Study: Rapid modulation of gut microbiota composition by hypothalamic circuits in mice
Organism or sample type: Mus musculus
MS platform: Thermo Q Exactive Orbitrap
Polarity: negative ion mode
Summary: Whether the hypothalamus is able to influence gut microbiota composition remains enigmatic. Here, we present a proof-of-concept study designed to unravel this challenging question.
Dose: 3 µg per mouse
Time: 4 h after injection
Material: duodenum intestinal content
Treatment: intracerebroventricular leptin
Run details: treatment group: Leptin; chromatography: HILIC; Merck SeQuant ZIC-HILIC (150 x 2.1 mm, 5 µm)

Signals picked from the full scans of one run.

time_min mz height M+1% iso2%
4.36 227.129 2.8e4 - -
4.41 773.536 7.0e5 46 -
4.41 329.103 6.4e5 26 -
4.41 554.316 5.9e5 33 -
4.41 218.067 5.0e5 - -
4.41 775.551 3.7e5 39 14
4.41 380.082 2.3e5 - -
4.41 251.060 1.4e5 - -
4.41 183.005 1.4e5 - -
4.41 206.997 1.4e5 - -
4.41 761.537 1.4e5 38 -
4.41 371.194 1.1e5 - -
4.41 112.991 7.2e4 - -
4.41 137.025 6.3e4 - -
4.41 156.964 6.0e4 - -
4.41 91.013 4.9e4 - -
4.41 115.922 4.5e4 - -
4.41 115.016 4.5e4 - -
4.41 376.119 4.5e4 - -
4.41 128.930 2.5e4 - -
4.47 402.128 1.5e5 - -
4.47 130.052 1.4e5 - -
4.47 395.134 5.2e4 - -
4.47 743.487 3.2e4 - -
4.52 134.990 1.2e5 - -
4.52 359.157 1.1e5 - -
4.52 135.024 1.1e5 - -
4.52 135.021 8.3e4 - -
4.52 311.168 6.8e4 - -
4.52 324.097 6.4e4 - -
4.52 270.145 4.6e4 - -
4.52 267.048 3.1e4 - -
4.57 180.982 5.0e5 - -
4.57 271.069 4.8e5 - -
4.57 182.998 3.0e5 - -
4.57 337.039 2.9e5 - -
4.57 288.120 2.4e5 12 -
4.57 225.063 2.1e5 - -
4.57 198.027 1.7e5 - -
4.57 191.003 1.5e5 - -
